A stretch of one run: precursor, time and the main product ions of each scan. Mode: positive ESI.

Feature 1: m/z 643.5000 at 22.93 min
531.4817:100 557.5477:79 490.5015:38 613.6324:30 587.5411:21 378.3271:18 475.4123:16 625.5752:10 445.4022:10 501.5890:7

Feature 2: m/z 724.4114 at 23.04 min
706.6271:100 690.5601:76 675.6064:47 692.6421:36 707.5608:32 637.4796:24 705.6455:21 715.4573:21 665.6757:20 689.6643:17

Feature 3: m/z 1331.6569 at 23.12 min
1103.8785:100 1299.9255:95 843.6160:61 1296.3151:61 309.9525:60 696.6801:51 1118.1152:46 1195.8844:40 1132.3113:31 1297.0259:30

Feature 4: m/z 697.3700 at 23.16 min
581.2416:100 525.1782:27 637.3035:25 393.0850:10 659.2876:9 582.2468:3 376.2614:3 526.1690:2 106.8864:2 479.1780:2

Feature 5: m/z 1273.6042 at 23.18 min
637.3728:100 581.3204:44 525.2245:14 469.1501:2

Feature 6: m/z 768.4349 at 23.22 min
751.6365:100 750.6967:74 637.4490:53 627.7039:40 733.6324:38 659.4456:35 650.4611:34 467.5061:26 668.5195:20 711.3411:19

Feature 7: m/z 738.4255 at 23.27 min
637.3967:100 721.6024:76 720.6796:62 283.2499:44 284.2806:44 720.0112:28 664.3503:20 307.3634:15 638.2487:14 702.3723:13

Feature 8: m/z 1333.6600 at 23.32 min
1316.2028:100 697.5143:81 1260.3286:76 1317.1600:71 1295.3048:60 731.6071:55 1035.1677:51 949.8158:50 1289.8334:49 1141.0745:44

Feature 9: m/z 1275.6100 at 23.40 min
638.4175:100 637.4148:56 639.3680:50 582.3619:36 581.3501:27 583.4195:24 525.3114:15 526.3715:12 527.4203:9 640.0458:4

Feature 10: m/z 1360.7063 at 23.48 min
1042.0940:100 1012.8435:58 870.5608:54 1300.6813:46 725.6388:45 857.5228:41 551.2789:40 481.4762:36 1286.7236:32 1082.5874:31

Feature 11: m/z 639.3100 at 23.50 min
583.2494:100 527.1867:29 582.2464:22 639.3121:16 526.1841:14 394.0897:8 395.0922:7 393.0867:4 338.0276:3 471.1238:3

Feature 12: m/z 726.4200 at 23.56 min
637.4489:100 708.5681:98 709.5579:71 699.3829:57 627.6896:51 677.6160:40 707.6830:36 666.6385:29 638.5027:26 691.6674:23

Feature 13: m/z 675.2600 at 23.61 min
657.6099:100 184.0338:66 656.6586:39 615.5470:24 617.6418:19 658.5991:19 619.2111:17 666.2603:16 563.5432:14 562.5914:13

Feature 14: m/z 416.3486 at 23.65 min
297.3345:100 297.2786:91 283.2629:44 145.0492:36 296.3306:20 146.0527:16 298.3364:13 109.1004:12 398.3081:10 106.8850:10

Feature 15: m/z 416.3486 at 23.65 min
399.4051:100 398.3676:79 297.3425:63 283.3004:36 397.4700:31 360.2902:19 272.3200:10 358.3630:10 335.2892:9 380.3106:9

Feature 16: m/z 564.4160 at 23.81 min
480.4430:100 508.4352:42 546.5315:6 481.3521:4 424.3758:2 547.4518:2

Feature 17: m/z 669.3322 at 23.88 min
613.2690:100 369.1826:99 557.2064:54 669.3315:50 313.1201:29 181.0259:16 283.1093:12 245.0935:8 501.1439:4 383.1980:4

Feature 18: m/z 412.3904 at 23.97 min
394.3937:100 395.3387:65 376.3961:33 354.4142:28 393.3382:24 377.2742:15 352.3322:9 339.4133:9 369.2877:7 349.2947:7

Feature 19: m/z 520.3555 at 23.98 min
394.1849:100 267.0417:77 268.0449:53 393.1815:49 133.0857:19 408.2934:15 135.0802:9 175.0152:8 177.1129:7 149.0594:7

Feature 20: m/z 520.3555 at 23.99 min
503.4180:100 394.2531:23 502.5206:15 393.2012:11 511.6144:3 408.4042:3 460.4077:2

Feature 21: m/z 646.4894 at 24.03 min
534.4515:100 631.5703:23 599.5765:22 541.6104:12 518.5084:12 475.5229:11 492.4323:7 422.2975:5 629.5641:5 628.5023:5

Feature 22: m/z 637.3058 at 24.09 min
581.2416:100 525.1799:36 393.0862:15 637.3040:15 337.0235:6 469.1169:4

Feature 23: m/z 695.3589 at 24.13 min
677.7364:100 687.1481:80 678.5535:62 635.4782:57 311.3720:36 637.5829:29 686.3017:25 676.6444:25 184.0761:21 663.7051:17

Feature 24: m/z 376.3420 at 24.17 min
131.0351:100 113.0387:29 358.4112:19 85.1136:9 293.2644:8 359.3732:7 99.1218:6 302.2325:6 275.3166:5 341.3445:5

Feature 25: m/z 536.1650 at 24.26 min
299.0616:100 149.0448:61 281.0509:58 344.9760:31 415.0362:20 167.0553:18 359.0284:15 221.0840:11 223.0632:8 340.3570:8

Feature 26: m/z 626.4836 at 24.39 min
609.5195:100 283.2412:27 514.4468:15 608.6722:7 610.2062:3

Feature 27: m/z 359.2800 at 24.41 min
341.3672:100 303.1014:29 342.3436:25 268.3269:25 323.3238:14 299.2869:14 135.1645:14 247.3099:13 158.1964:12 289.2531:12

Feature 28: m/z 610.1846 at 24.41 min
355.0693:100 285.0093:27 221.0838:26 299.0613:21 239.0944:17 149.0447:16 281.0508:13 400.9843:11 415.0357:10 418.9950:7

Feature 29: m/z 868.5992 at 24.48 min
227.1378:100 851.6969:74 309.3237:14 850.8042:8 487.3976:5 683.7382:4 431.3741:4 531.4361:4 833.7130:3 475.3809:3

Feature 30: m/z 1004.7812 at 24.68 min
987.7383:100 502.5590:90 986.8250:83 920.7573:54 943.8240:45 309.3774:42 963.7135:41 758.7570:40 947.5806:39 501.5834:34

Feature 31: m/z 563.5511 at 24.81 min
282.2618:100 545.5278:10 503.4029:8 546.5126:3 265.2938:3 504.4402:2 505.5252:2 295.2928:2 283.0746:2

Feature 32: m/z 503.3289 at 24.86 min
377.2705:100 378.2180:54 251.0900:14 391.3888:12 443.3157:6 364.4196:5 390.3833:5 461.3419:5 252.0648:4

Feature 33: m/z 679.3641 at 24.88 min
184.0731:100 185.0768:14 309.2784:5 491.3348:3 505.3479:3 423.1994:2

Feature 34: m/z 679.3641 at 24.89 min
184.0107:100 661.5630:71 662.5366:40 621.4352:39 660.6096:16 309.2856:14 505.4598:11 567.5455:9 491.4309:8 619.6365:8

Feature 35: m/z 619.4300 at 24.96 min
262.1774:100 184.0732:31 392.3136:24 374.3031:23 601.4910:22 560.4852:13 204.1006:12 559.4351:10 106.8812:10 426.0845:9

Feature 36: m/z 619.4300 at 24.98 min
561.5396:100 601.5288:71 374.3435:61 432.4949:18 560.8663:18 419.4802:15 262.2186:14 559.5168:13 507.4488:13 392.4568:11

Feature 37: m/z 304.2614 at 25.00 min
287.2456:100 175.1459:43 135.0502:37 165.1143:34 203.1911:26 149.0858:23 151.1993:19 231.2115:17 163.1338:16 217.1890:15

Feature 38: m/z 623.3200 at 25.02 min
567.3411:100 566.3625:69 565.4647:10 605.4906:4 568.0589:3

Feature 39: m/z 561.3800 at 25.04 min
543.5161:100 544.4733:31 352.3718:30 542.5396:24 525.5006:21 503.4331:16 501.4467:13 515.4286:11 283.3168:10 505.3395:10

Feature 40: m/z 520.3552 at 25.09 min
267.0410:100 394.1848:84 488.3701:83 268.0446:69 393.1808:42 456.3454:16 377.1872:13 427.3162:12 251.0463:12 133.0858:11

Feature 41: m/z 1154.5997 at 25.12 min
1137.8165:100 1136.9464:84 940.8160:70 564.6765:60 938.7792:48 1022.9835:48 1083.4594:47 1067.7906:47 630.5881:47 916.7898:40

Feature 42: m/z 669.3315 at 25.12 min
613.2690:100 369.1826:89 557.2066:42 669.3317:33 181.0260:17 301.1565:13 313.1202:12 501.1439:6 245.0936:6 283.1094:5

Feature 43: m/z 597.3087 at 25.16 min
579.5377:100 541.2104:55 580.5043:52 578.8627:36 539.4257:29 537.6072:20 341.2372:20 353.3541:14 372.4380:11 354.3047:11

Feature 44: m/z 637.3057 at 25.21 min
581.2420:100 525.1801:38 393.0863:15 637.3046:15 337.0237:6 469.1167:4

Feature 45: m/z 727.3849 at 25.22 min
669.3306:100 613.2681:73 184.0730:32 369.1818:26 557.2050:11 543.4011:9 544.4045:8 340.3573:5 146.9808:4 727.3930:4

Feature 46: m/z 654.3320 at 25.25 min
637.4393:100 636.6146:30 542.4894:21 596.5555:14 283.2984:7 501.5263:6 486.5342:5 310.3430:5 595.5941:4 582.5670:4

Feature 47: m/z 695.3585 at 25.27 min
557.4377:100 184.0730:79 621.3951:26 325.2200:21 324.2157:20 123.1168:19 340.3581:15 202.1060:11 309.2776:10 372.2209:9

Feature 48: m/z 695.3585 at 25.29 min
677.5516:100 557.5644:62 637.6342:39 621.6114:32 678.5479:25 676.6246:25 639.4907:17 635.5431:17 619.6616:16 659.6501:13

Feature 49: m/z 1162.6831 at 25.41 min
227.2009:100 199.1686:97 228.2036:38 200.1732:32 1159.4353:14 707.1360:14 106.8815:14 358.1427:13 652.4418:13 235.7626:12

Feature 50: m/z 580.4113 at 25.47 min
496.4291:100 524.4416:22 525.2714:11 562.5122:4 497.3462:3 376.3499:2

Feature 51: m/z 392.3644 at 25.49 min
374.3062:100 336.3097:21 375.2740:19 280.2240:14 148.9844:12 356.3354:10 337.1549:9 279.1856:8 357.2621:7 334.3792:7

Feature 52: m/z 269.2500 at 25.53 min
251.2519:100 233.2206:28 185.2068:6 199.2353:6 171.2022:5 213.1449:5 227.1768:5 252.1849:5 157.1696:3 209.2200:3

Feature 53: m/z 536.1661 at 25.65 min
299.0616:100 281.0510:58 149.0448:55 415.0363:37 344.9761:25 167.0553:17 359.0283:16 223.0634:10 221.0840:10 341.0174:8

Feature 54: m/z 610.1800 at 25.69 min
355.0696:100 285.0094:27 221.0840:26 299.0616:22 239.0945:16 149.0448:15 281.0511:12 400.9846:10 415.0362:10 283.2633:8

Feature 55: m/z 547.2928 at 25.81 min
309.3300:100 529.5024:47 530.4905:22 487.4321:15 488.4524:11 528.5536:6 489.5109:6 511.6137:6 535.7933:5 434.4863:5

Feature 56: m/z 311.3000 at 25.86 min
293.3070:100 275.3007:61 191.2181:31 149.0932:19 123.1000:12 279.2903:12 165.1523:12 255.2713:10 109.1182:10 97.1151:9

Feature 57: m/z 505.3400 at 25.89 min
379.1935:100 252.0500:100 378.1909:71 251.0466:69 505.3381:64 253.0520:58 377.1879:14 108.0444:7 393.2818:2

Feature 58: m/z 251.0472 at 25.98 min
233.2395:100 215.2682:17 223.1707:13 191.2341:11 123.1531:10 205.1884:7 163.1930:6 193.1945:6 175.0375:6 151.0973:5

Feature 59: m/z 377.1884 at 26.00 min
251.0742:100 359.3272:8 321.2310:3

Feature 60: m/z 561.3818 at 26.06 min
543.5496:100 352.4148:39 503.5641:28 544.4996:28 525.5105:18 542.6474:17 501.5013:15 404.4357:11 523.4345:10 485.4373:8

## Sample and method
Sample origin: Homo sapiens
Mass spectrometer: LTQ Orbitrap Velos
Study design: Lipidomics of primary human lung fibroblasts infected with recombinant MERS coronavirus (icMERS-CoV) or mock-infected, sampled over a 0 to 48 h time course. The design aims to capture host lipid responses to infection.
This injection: method: lipidomics LC-MS/MS, HSST3 column, positive mode; time: 36 h; material: primary lung fibroblasts; treatment: mock infection (control)
Data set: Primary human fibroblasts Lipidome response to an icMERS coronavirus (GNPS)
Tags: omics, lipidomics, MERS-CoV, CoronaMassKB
